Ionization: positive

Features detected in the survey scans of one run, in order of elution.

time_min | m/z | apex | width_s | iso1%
17.18 | 686.641 | 3.6e1 | 5 | -
17.18 | 955.602 | 2.9e1 | 4 | -
17.18 | 537.510 | 2.9e1 | 7 | -
17.18 | 647.615 | 2.7e1 | 3 | -
17.18 | 520.480 | 2.6e1 | 5 | -
17.18 | 584.606 | 2.4e1 | 3 | -
17.19 | 591.557 | 3.2e1 | 4 | -
17.19 | 626.630 | 2.5e1 | 6 | -
17.19 | 645.606 | 2.5e1 | 5 | -
17.19 | 585.496 | 2.5e1 | 5 | -
17.19 | 393.297 | 2.3e1 | 5 | -
17.19 | 459.332 | 2.3e1 | 5 | -
17.19 | 708.676 | 2.0e1 | 5 | -
17.19 | 527.419 | 1.5e1 | 5 | -
17.20 | 666.663 | 4.5e1 | 4 | -
17.20 | 536.513 | 4.4e1 | 5 | -
17.20 | 676.672 | 4.1e1 | 4 | -
17.20 | 651.656 | 3.3e1 | 5 | -
17.20 | 530.459 | 1.9e1 | 5 | -
17.21 | 401.292 | 4.9e1 | 5 | -
17.21 | 662.657 | 4.8e1 | 3 | -
17.21 | 508.475 | 3.4e1 | 6 | -
17.21 | 533.475 | 2.8e1 | 9 | -
17.21 | 556.583 | 2.4e1 | 5 | -
17.22 | 413.273 | 4.9e1 | 2 | -
17.22 | 616.574 | 4.7e1 | 7 | -
17.22 | 630.592 | 4.1e1 | 2 | -
17.22 | 520.486 | 3.5e1 | 5 | -
17.22 | 525.514 | 1.9e1 | 6 | -
17.22 | 748.758 | 1.8e1 | 4 | -
17.22 | 102.095 | 1.5e1 | 6 | -
17.23 | 399.312 | 4.3e1 | 4 | -
17.23 | 672.633 | 3.6e1 | 5 | -
17.23 | 526.426 | 2.8e1 | 10 | -
17.23 | 129.988 | 2.6e1 | 9 | -
17.23 | 605.424 | 1.8e1 | 4 | -
17.23 | 368.389 | 3.5e1 | 5 | -
17.23 | 698.632 | 2.6e1 | 6 | -
17.23 | 658.492 | 1.9e1 | 7 | -
17.23 | 509.495 | 1.6e1 | 3 | -
17.23 | 707.699 | 1.6e1 | 5 | -
17.23 | 793.567 | 1.2e1 | 4 | -
17.23 | 549.340 | 1.0e1 | 5 | -
17.24 | 678.681 | 3.7e1 | 4 | -
17.24 | 313.236 | 3.5e1 | 7 | -
17.24 | 273.167 | 2.7e1 | 7 | -
17.24 | 601.530 | 2.7e1 | 3 | -
17.24 | 226.950 | 2.2e1 | 4 | -
17.24 | 671.608 | 1.7e1 | 4 | -
17.25 | 576.544 | 5.2e1 | 7 | -
17.25 | 646.622 | 5.1e1 | 12 | -
17.25 | 644.609 | 4.5e1 | 3 | -
17.25 | 554.564 | 4.5e1 | 5 | -
17.25 | 548.507 | 4.1e1 | 14 | -
17.25 | 421.332 | 3.8e1 | 6 | -
17.25 | 586.528 | 3.5e1 | 4 | -
17.25 | 623.620 | 3.4e1 | 4 | -
17.25 | 633.612 | 3.4e1 | 4 | -
17.25 | 561.512 | 3.2e1 | 6 | -
17.25 | 103.958 | 2.9e1 | 15 | -
17.25 | 558.498 | 2.6e1 | 8 | -
17.25 | 557.451 | 2.4e1 | 4 | -
17.25 | 532.476 | 2.3e1 | 4 | -
17.26 | 574.527 | 4.6e1 | 3 | -
17.26 | 452.408 | 2.8e1 | 4 | -
17.26 | 744.714 | 1.8e1 | 2 | -
17.27 | 487.361 | 4.3e1 | 11 | -
17.27 | 146.985 | 3.3e1 | 5 | -
17.27 | 549.511 | 3.1e1 | 10 | -
17.27 | 102.128 | 3.0e1 | 18 | -
17.27 | 542.549 | 2.7e1 | 4 | -
17.27 | 545.471 | 2.6e1 | 3 | -
17.27 | 804.560 | 1.4e1 | 6 | -
17.28 | 684.592 | 2.6e1 | 5 | -
17.28 | 547.486 | 2.6e1 | 7 | -
17.28 | 630.576 | 5.0e1 | 7 | -
17.28 | 647.630 | 3.8e1 | 6 | -
17.28 | 581.580 | 3.7e1 | 7 | -
17.28 | 537.504 | 3.1e1 | 7 | -
17.28 | 677.662 | 2.4e1 | 5 | -
17.29 | 674.649 | 3.8e1 | 8 | -
17.29 | 567.566 | 3.4e1 | 3 | -
17.29 | 647.612 | 2.7e1 | 4 | -
17.29 | 665.664 | 2.3e1 | 6 | -
17.29 | 546.504 | 2.3e1 | 5 | -
17.29 | 795.522 | 1.1e1 | 5 | -
17.30 | 844.623 | 4.5e1 | 3 | -
17.30 | 660.624 | 4.5e1 | 4 | -
17.30 | 652.670 | 3.4e1 | 5 | -
17.30 | 603.550 | 2.8e1 | 3 | -
17.30 | 703.408 | 2.6e1 | 3 | -
17.30 | 107.967 | 1.0e1 | 5 | -
17.31 | 672.630 | 4.6e1 | 5 | -
17.31 | 1357.933 | 2.9e1 | 3 | -
17.31 | 529.417 | 1.8e1 | 3 | -
17.32 | 621.430 | 4.1e1 | 5 | -
17.32 | 587.524 | 2.8e1 | 7 | -
17.32 | 391.287 | 2.0e1 | 6 | -
17.32 | 653.653 | 1.8e1 | 7 | -
17.32 | 533.459 | 1.7e1 | 3 | -
17.32 | 410.346 | 1.6e1 | 10 | -
17.32 | 507.466 | 1.3e1 | 5 | -
17.32 | 170.094 | 1.1e1 | 6 | -
17.33 | 742.493 | 5.1e1 | 5 | -
17.33 | 1347.878 | 4.6e1 | 5 | 89
17.33 | 535.485 | 3.1e1 | 3 | -
17.33 | 589.539 | 3.0e1 | 9 | -
17.33 | 612.532 | 2.9e1 | 5 | -
17.33 | 722.510 | 2.8e1 | 5 | -
17.33 | 680.696 | 2.7e1 | 7 | -
17.34 | 844.636 | 4.4e1 | 5 | 58
17.34 | 666.687 | 4.1e1 | 7 | -
17.34 | 584.590 | 2.3e1 | 3 | -
17.34 | 129.991 | 2.2e1 | 7 | -
17.34 | 697.508 | 2.0e1 | 3 | -
17.34 | 685.643 | 1.9e1 | 3 | -
17.34 | 399.305 | 3.8e1 | 4 | -
17.34 | 743.481 | 2.9e1 | 8 | -
17.34 | 217.105 | 2.8e1 | 4 | -
17.34 | 546.492 | 2.7e1 | 3 | -
17.35 | 593.569 | 3.8e1 | 3 | -
17.35 | 621.605 | 3.7e1 | 6 | -
17.35 | 583.590 | 2.9e1 | 3 | -
17.35 | 273.170 | 2.6e1 | 6 | -
17.35 | 112.089 | 2.0e1 | 7 | -
17.35 | 544.479 | 1.8e1 | 5 | -
17.35 | 734.734 | 1.5e1 | 5 | -
17.36 | 638.647 | 3.9e1 | 10 | -
17.36 | 716.678 | 3.5e1 | 6 | -
17.36 | 577.532 | 3.4e1 | 3 | -
17.36 | 510.489 | 3.3e1 | 4 | -
17.36 | 591.558 | 2.9e1 | 3 | -
17.36 | 706.710 | 2.8e1 | 4 | -
17.36 | 528.542 | 2.2e1 | 3 | -
17.37 | 524.509 | 4.7e1 | 8 | -
17.37 | 616.582 | 4.1e1 | 6 | -
17.37 | 628.551 | 2.6e1 | 3 | -
17.37 | 558.487 | 2.2e1 | 4 | -
17.37 | 717.560 | 1.4e1 | 7 | -
17.38 | 536.520 | 4.7e1 | 6 | -
17.38 | 623.614 | 4.4e1 | 9 | -
17.38 | 690.677 | 3.8e1 | 4 | -
17.38 | 635.609 | 3.5e1 | 4 | -
17.38 | 217.110 | 3.1e1 | 5 | -
17.38 | 408.363 | 1.6e1 | 4 | -
17.39 | 574.526 | 4.8e1 | 11 | -
17.39 | 523.498 | 2.9e1 | 8 | -
17.39 | 535.490 | 2.7e1 | 3 | -
17.39 | 631.582 | 2.4e1 | 8 | -
17.39 | 473.342 | 2.2e1 | 3 | -
17.39 | 645.623 | 2.2e1 | 8 | -
17.39 | 703.556 | 2.2e1 | 5 | -
17.39 | 103.960 | 1.9e1 | 6 | -
17.40 | 658.621 | 4.4e1 | 8 | -
17.40 | 551.519 | 3.9e1 | 8 | -
17.40 | 603.545 | 3.7e1 | 7 | -
17.40 | 617.553 | 3.2e1 | 4 | -
17.40 | 355.279 | 2.3e1 | 6 | -
17.40 | 507.458 | 2.0e1 | 7 | -
17.41 | 357.262 | 4.7e1 | 23 | -
17.41 | 443.337 | 3.7e1 | 3 | -
17.41 | 537.510 | 3.6e1 | 28 | -
17.41 | 633.609 | 3.5e1 | 6 | -
17.41 | 567.565 | 3.3e1 | 4 | -
17.41 | 549.490 | 2.9e1 | 4 | -
17.41 | 532.477 | 2.6e1 | 8 | -
17.41 | 555.567 | 2.5e1 | 5 | -
17.41 | 559.484 | 2.4e1 | 8 | -
17.42 | 662.638 | 4.9e1 | 7 | -
17.42 | 558.492 | 2.7e1 | 6 | -
17.42 | 273.165 | 2.6e1 | 3 | -
17.42 | 520.483 | 2.6e1 | 6 | -
17.43 | 576.546 | 4.5e1 | 5 | -
17.43 | 399.314 | 3.6e1 | 8 | -
17.43 | 512.514 | 3.1e1 | 5 | -
17.43 | 642.596 | 2.5e1 | 9 | -
17.43 | 557.467 | 2.3e1 | 3 | -
17.43 | 366.322 | 1.8e1 | 4 | -
17.43 | 250.179 | 1.5e1 | 4 | -
17.43 | 136.020 | 1.1e1 | 4 | -
17.44 | 550.527 | 4.8e1 | 9 | -
17.44 | 534.495 | 3.6e1 | 10 | -
17.44 | 587.518 | 3.1e1 | 6 | -
17.44 | 561.508 | 3.1e1 | 8 | -
17.44 | 637.644 | 3.1e1 | 10 | -
17.44 | 663.655 | 2.3e1 | 10 | -
17.45 | 702.680 | 3.5e1 | 5 | -
17.45 | 684.202 | 3.4e1 | 9 | -
17.45 | 445.323 | 3.3e1 | 5 | -
17.45 | 217.105 | 3.0e1 | 9 | -
17.45 | 684.632 | 2.7e1 | 4 | -
17.45 | 570.590 | 2.4e1 | 4 | -
17.45 | 543.441 | 1.9e1 | 5 | -
17.45 | 616.574 | 4.3e1 | 6 | -
17.45 | 684.189 | 3.9e1 | 5 | 66
17.45 | 686.643 | 3.2e1 | 6 | -
17.45 | 525.514 | 3.1e1 | 6 | -
17.45 | 508.480 | 2.6e1 | 7 | -
17.45 | 419.316 | 1.6e1 | 3 | -
17.46 | 575.511 | 3.2e1 | 4 | -
